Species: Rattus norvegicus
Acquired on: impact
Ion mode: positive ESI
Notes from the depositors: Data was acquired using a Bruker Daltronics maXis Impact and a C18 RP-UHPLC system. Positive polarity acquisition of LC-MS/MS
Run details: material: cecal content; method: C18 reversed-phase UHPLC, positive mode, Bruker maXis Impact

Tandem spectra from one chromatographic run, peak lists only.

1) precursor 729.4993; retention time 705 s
115.0730, 47%
117.0887, 78%
157.1193, 52%
158.9606, 49%
175.1308, 76%
226.9476, 86%
233.1691, 64%
380.2401, 56%
405.2379, 51%
417.2582, 63%
446.2804, 47%
447.2841, 88%
475.2966, 78%
475.7996, 48%
685.4230, 100%
686.4312, 64%
709.4611, 52%
727.4680, 52%

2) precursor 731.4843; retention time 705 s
87.0433, 5%
117.0876, 6%
157.1183, 6%
158.9610, 6%
226.9466, 13%
388.7327, 5%
389.2433, 6%
438.2823, 6%
446.2804, 8%
467.3014, 5%
504.3172, 5%
505.3170, 5%
562.3651, 4%
563.3695, 5%
621.4081, 5%
679.4456, 5%
728.7314, 6%
731.4840, 100%

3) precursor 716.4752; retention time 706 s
117.0891, 4%
157.1172, 4%
158.9635, 5%
243.9387, 5%
351.2239, 4%
380.2382, 4%
389.2442, 5%
395.2446, 4%
424.2740, 5%
447.2827, 4%
453.2863, 5%
496.3215, 5%
505.3268, 5%
511.3291, 5%
668.1084, 5%
713.9896, 4%
714.4751, 3%
716.4750, 100%

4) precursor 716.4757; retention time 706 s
117.0898, 5%
157.1196, 6%
424.2639, 8%
424.7702, 4%
453.2823, 4%
453.7951, 4%
477.2950, 4%
505.3203, 4%
525.3506, 4%
540.3489, 4%
621.3954, 5%
667.7780, 4%
668.1082, 5%
679.4447, 5%
709.4504, 4%
713.9698, 4%
714.4624, 4%
716.4754, 100%

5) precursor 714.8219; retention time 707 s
117.0884, 100%
158.9602, 63%
175.1306, 90%
226.9487, 84%
380.2379, 60%
395.2429, 55%
419.2500, 76%
424.2665, 61%
447.2831, 62%
453.2909, 78%
467.3010, 83%
477.2993, 68%
482.3079, 55%
511.3347, 82%
535.3362, 54%
563.3621, 59%
679.4515, 60%
711.4674, 53%

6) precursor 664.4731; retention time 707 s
117.0882, 66%
226.9467, 51%
273.1842, 36%
380.2407, 58%
380.7422, 36%
389.2443, 83%
409.2612, 97%
438.2792, 69%
447.2853, 100%
467.3033, 67%
467.8015, 45%
496.3201, 77%
505.3277, 68%
525.3433, 55%
554.3638, 37%
563.3684, 79%
564.3724, 34%
621.4093, 68%

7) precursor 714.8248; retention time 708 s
99.0792, 100%
117.0892, 77%
158.9630, 70%
175.1296, 78%
226.9501, 74%
366.2264, 70%
380.2386, 73%
409.2663, 74%
433.2650, 74%
447.2819, 83%
453.2951, 88%
477.2946, 84%
554.3573, 70%
563.3645, 85%
651.4164, 72%
667.7877, 73%
679.4534, 86%
711.4678, 76%

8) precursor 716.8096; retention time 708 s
117.0902, 5%
172.1059, 5%
175.1300, 5%
389.2481, 8%
395.2418, 5%
419.2540, 4%
424.2681, 7%
447.2792, 4%
453.2847, 6%
467.3016, 5%
477.2945, 5%
505.3255, 6%
563.3665, 5%
651.4147, 6%
667.7839, 5%
679.4575, 6%
709.4470, 6%
716.8095, 100%

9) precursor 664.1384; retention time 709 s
108.0845, 38%
117.0893, 82%
158.9635, 45%
175.1325, 49%
186.1213, 47%
226.9473, 50%
313.1938, 52%
351.2194, 39%
389.2448, 56%
409.2593, 49%
438.2793, 59%
447.2867, 100%
467.2975, 49%
467.8044, 45%
496.8231, 37%
505.3250, 61%
563.3682, 80%
621.4077, 72%

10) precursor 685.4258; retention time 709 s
129.9849, 3%
158.9624, 5%
226.9485, 4%
667.4438, 8%
667.7767, 5%
670.9250, 3%
671.1821, 3%
681.6965, 3%
682.1174, 67%
682.1940, 11%
682.4526, 100%
682.6924, 5%
682.7874, 49%
682.9439, 6%
683.1194, 33%
683.4573, 11%
683.7839, 5%
685.4224, 34%

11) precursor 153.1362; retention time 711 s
96.0791, 16%
111.0899, 5%
125.1056, 9%
153.1363, 100%

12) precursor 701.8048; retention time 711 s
90.9747, 6%
157.1192, 6%
158.9610, 18%
162.9950, 6%
226.9484, 35%
351.2171, 6%
380.2388, 7%
389.2478, 8%
409.2557, 7%
460.2989, 8%
489.3191, 5%
505.3181, 6%
621.4154, 5%
665.4438, 5%
682.4553, 10%
698.4401, 6%
698.9398, 9%
701.8014, 100%

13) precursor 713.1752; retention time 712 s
117.0889, 100%
158.9619, 63%
175.1305, 67%
233.1694, 56%
342.2177, 48%
373.2352, 52%
395.2483, 58%
409.2610, 52%
419.2590, 55%
424.2676, 74%
453.2869, 70%
460.2944, 68%
477.2888, 55%
482.3058, 75%
679.4520, 70%
709.4589, 63%
709.9769, 48%
710.2233, 68%

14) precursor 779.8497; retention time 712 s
99.0796, 3%
115.0745, 4%
151.0831, 4%
226.9490, 12%
374.2371, 4%
375.2315, 4%
402.2347, 4%
433.2613, 3%
446.2898, 4%
447.2900, 4%
497.8204, 4%
504.3239, 4%
519.3295, 4%
540.8609, 3%
548.8558, 5%
731.1511, 7%
737.4835, 4%
779.8500, 100%

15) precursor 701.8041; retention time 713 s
99.0792, 3%
117.0884, 5%
158.9624, 12%
226.9491, 15%
402.2526, 4%
409.2612, 7%
438.2869, 6%
447.2823, 5%
460.2866, 3%
467.8028, 3%
489.3269, 3%
505.3265, 4%
525.3415, 3%
547.3679, 3%
563.3629, 4%
621.4117, 4%
698.9527, 3%
701.8026, 100%

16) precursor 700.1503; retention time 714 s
87.0434, 29%
90.9769, 42%
117.0901, 40%
158.9619, 59%
162.9954, 24%
186.1242, 26%
226.9475, 100%
402.2534, 24%
433.2787, 25%
438.2852, 38%
467.3006, 36%
505.3235, 36%
518.3321, 33%
665.4342, 25%
679.4493, 32%
696.7941, 48%
697.4632, 34%
698.4378, 43%

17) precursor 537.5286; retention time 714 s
162.9972, 5%
281.2927, 12%
282.2759, 100%
283.2792, 18%
299.3027, 26%
300.3043, 5%
310.3065, 3%
537.5311, 4%

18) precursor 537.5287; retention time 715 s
158.9624, 3%
162.9985, 2%
281.2905, 14%
282.2761, 100%
283.2800, 22%
284.2895, 3%
299.3021, 25%
300.3056, 5%
537.5281, 5%

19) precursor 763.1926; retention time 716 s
90.9756, 50%
117.0897, 59%
158.9631, 82%
175.1322, 88%
216.9216, 53%
226.9469, 83%
389.2460, 59%
438.2823, 64%
439.2708, 72%
467.3058, 54%
496.3216, 73%
505.3269, 54%
554.8640, 60%
583.3884, 69%
621.4070, 54%
716.1513, 55%
737.5048, 55%
760.5004, 100%

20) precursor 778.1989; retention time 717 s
90.9745, 51%
99.0791, 76%
117.0889, 66%
151.0826, 73%
157.1046, 70%
157.1187, 84%
159.1386, 56%
175.1296, 58%
226.9444, 53%
409.2589, 99%
435.2468, 71%
497.3239, 72%
511.3297, 57%
519.3216, 100%
548.3407, 62%
548.8461, 64%
563.3702, 67%
739.4951, 52%

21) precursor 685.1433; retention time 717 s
158.9615, 22%
175.1319, 28%
226.9489, 55%
351.2243, 22%
389.2448, 21%
438.2803, 25%
447.2839, 26%
467.3098, 38%
505.3278, 31%
621.4012, 32%
679.4418, 27%
681.7020, 32%
682.1190, 100%
682.1779, 21%
682.4546, 96%
682.7939, 54%
683.1275, 39%
683.4532, 21%

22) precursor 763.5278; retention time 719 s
90.9768, 31%
99.0786, 74%
117.0894, 61%
158.9627, 49%
175.1318, 58%
226.9500, 100%
409.2601, 31%
438.2804, 51%
447.2907, 58%
467.3092, 32%
491.3115, 34%
496.3185, 42%
497.3174, 29%
505.3242, 35%
583.8847, 32%
679.4611, 46%
737.4913, 35%
760.5046, 56%

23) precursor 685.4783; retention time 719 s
117.0881, 51%
158.9642, 36%
186.1222, 29%
226.9480, 57%
409.2624, 47%
409.7693, 36%
438.2843, 57%
438.7816, 32%
447.2825, 33%
467.3021, 49%
496.3158, 29%
505.3265, 39%
621.4089, 37%
679.4487, 57%
682.1238, 58%
682.4562, 100%
682.7936, 30%
683.1316, 31%

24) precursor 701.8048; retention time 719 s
90.9753, 3%
117.0905, 5%
158.9639, 5%
175.1335, 3%
226.9514, 10%
389.2538, 3%
431.2780, 4%
433.2723, 4%
438.2846, 3%
447.2868, 3%
460.2979, 5%
467.3023, 4%
489.3209, 3%
491.3106, 3%
518.3375, 4%
621.4130, 3%
698.4462, 3%
701.8047, 100%

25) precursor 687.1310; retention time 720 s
117.0905, 6%
186.1228, 6%
216.9202, 4%
380.2400, 7%
389.2424, 7%
409.2653, 5%
438.2800, 5%
447.2862, 6%
467.3045, 7%
467.8031, 6%
563.3752, 5%
621.4138, 6%
667.4490, 4%
668.1167, 4%
679.4471, 7%
680.4510, 5%
685.4268, 7%
687.1309, 100%

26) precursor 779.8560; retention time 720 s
99.0797, 7%
115.0741, 5%
117.0907, 10%
158.9620, 5%
175.1297, 5%
226.9492, 12%
233.1728, 7%
355.0714, 4%
380.2396, 5%
402.2493, 5%
409.2648, 7%
447.2881, 7%
467.3089, 6%
496.3247, 5%
505.3215, 5%
548.3499, 5%
739.4692, 5%
779.8545, 100%

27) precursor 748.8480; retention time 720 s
99.0792, 66%
117.0888, 52%
175.1313, 65%
226.9504, 69%
446.2899, 55%
505.3374, 60%
563.3713, 69%
641.4355, 41%
701.4724, 40%
701.8018, 50%
707.7173, 65%
707.9628, 44%
745.1716, 76%
745.4933, 82%
745.8449, 100%
746.1708, 76%
746.5088, 54%
746.8220, 41%

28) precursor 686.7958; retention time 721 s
117.0907, 5%
226.9490, 6%
380.2435, 4%
380.7414, 3%
389.2448, 6%
409.2672, 5%
438.2839, 4%
447.2899, 7%
467.3022, 7%
467.8030, 3%
496.3258, 6%
505.3241, 3%
525.3463, 4%
554.3670, 4%
563.3724, 4%
621.4109, 5%
679.4481, 6%
686.7964, 100%

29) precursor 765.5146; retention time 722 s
117.0902, 7%
158.9612, 7%
186.1216, 6%
226.9502, 18%
410.2527, 7%
438.2839, 6%
439.2745, 6%
467.3058, 6%
496.3263, 5%
497.3169, 7%
505.3351, 5%
518.3367, 5%
555.3619, 6%
563.3717, 6%
621.4123, 6%
679.4492, 8%
763.5041, 6%
765.5164, 100%

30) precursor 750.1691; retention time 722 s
158.9646, 5%
216.9232, 5%
226.9494, 12%
243.9409, 7%
359.2205, 5%
389.2454, 5%
405.2415, 4%
417.2695, 4%
447.2823, 6%
504.3185, 6%
505.3275, 5%
591.3870, 4%
621.4134, 5%
637.4149, 4%
701.4726, 5%
701.8094, 8%
702.1499, 5%
750.1705, 100%

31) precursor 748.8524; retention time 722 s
117.0909, 75%
162.9960, 34%
175.1256, 39%
226.9493, 100%
233.1727, 44%
388.2420, 38%
405.2422, 50%
446.7897, 36%
447.2952, 35%
504.3246, 62%
511.3308, 34%
533.3356, 42%
563.3721, 41%
679.4598, 51%
737.4980, 52%
745.5068, 54%
745.8327, 67%
746.1666, 57%

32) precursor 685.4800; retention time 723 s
117.0908, 63%
215.1441, 58%
226.9487, 46%
243.9402, 45%
313.2016, 43%
331.2050, 48%
380.2447, 56%
389.2446, 61%
409.2668, 94%
409.7656, 58%
438.2835, 90%
447.2918, 60%
467.3077, 91%
496.3313, 59%
505.3283, 71%
563.3721, 82%
621.4128, 100%
679.4554, 76%

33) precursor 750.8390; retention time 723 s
99.0796, 5%
107.9676, 4%
117.0889, 7%
158.9633, 7%
226.9493, 12%
243.9445, 4%
389.2471, 6%
409.2665, 6%
417.2505, 4%
438.7878, 4%
446.7852, 4%
447.2910, 5%
489.3180, 4%
563.3668, 5%
701.8021, 6%
702.1395, 5%
738.5152, 5%
750.8405, 100%

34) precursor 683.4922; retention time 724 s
117.0901, 44%
380.2436, 52%
389.2481, 50%
409.2646, 100%
438.2849, 54%
447.2857, 45%
467.3041, 74%
496.3304, 56%
496.8331, 38%
505.3330, 57%
525.3478, 59%
525.8468, 38%
563.3701, 65%
621.4178, 59%
679.4576, 61%
681.2065, 68%
681.4610, 64%
681.7038, 62%

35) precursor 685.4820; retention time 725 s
117.0899, 61%
157.1031, 42%
175.1339, 39%
226.9516, 54%
380.2427, 64%
380.7486, 37%
389.2456, 55%
409.2632, 54%
409.7670, 39%
447.2910, 100%
467.3104, 66%
467.8128, 40%
496.3283, 42%
505.3357, 64%
563.3738, 56%
564.3759, 44%
621.4097, 64%
679.4635, 55%

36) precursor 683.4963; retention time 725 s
117.0900, 49%
158.9642, 45%
175.1305, 41%
186.1235, 48%
351.2229, 50%
389.2474, 77%
409.2641, 70%
438.2845, 74%
447.2892, 100%
467.3060, 45%
467.8069, 43%
505.3349, 85%
525.3484, 61%
563.3705, 82%
621.4127, 68%
679.4567, 73%
681.2034, 88%
681.4586, 71%

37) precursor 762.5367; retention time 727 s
90.9769, 24%
117.0911, 32%
157.1015, 30%
158.9631, 50%
175.1314, 35%
226.9501, 100%
342.2202, 25%
409.2653, 23%
447.2909, 34%
496.3253, 32%
497.3120, 34%
505.3265, 25%
526.3362, 24%
621.4102, 27%
679.4647, 26%
681.4427, 38%
737.4919, 28%
759.4984, 25%

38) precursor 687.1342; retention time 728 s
117.0915, 4%
175.1323, 4%
226.9497, 3%
380.2432, 6%
389.2483, 7%
409.2661, 6%
438.2874, 7%
438.7878, 3%
447.2898, 7%
467.3060, 5%
467.8101, 4%
496.3220, 4%
505.3273, 4%
554.3720, 3%
563.3727, 4%
621.4136, 4%
679.4590, 5%
687.1332, 100%

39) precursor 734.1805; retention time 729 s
90.9768, 15%
117.0891, 18%
157.1043, 10%
158.9629, 28%
186.1228, 14%
226.9508, 100%
362.9238, 18%
389.2548, 16%
395.2465, 12%
409.2581, 11%
424.2707, 12%
453.2888, 16%
453.7946, 11%
477.3000, 12%
482.3115, 16%
535.3400, 14%
687.1395, 29%
687.4604, 14%

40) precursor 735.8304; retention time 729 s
90.9743, 4%
117.0910, 4%
158.9638, 9%
175.1330, 4%
226.9515, 32%
265.9622, 4%
362.9153, 5%
389.2557, 4%
395.2517, 4%
409.2642, 6%
438.2811, 5%
482.3104, 4%
511.3264, 4%
621.4263, 5%
686.8016, 5%
687.1322, 6%
709.4753, 4%
735.8320, 100%

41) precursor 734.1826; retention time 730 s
90.9758, 15%
108.0871, 13%
117.0892, 19%
158.9639, 30%
226.9501, 100%
362.9324, 13%
438.7830, 13%
453.2939, 12%
477.3008, 18%
482.3112, 20%
496.3252, 13%
505.3297, 19%
535.3354, 17%
679.4644, 19%
686.8051, 21%
687.1415, 15%
687.4708, 16%
731.1633, 13%
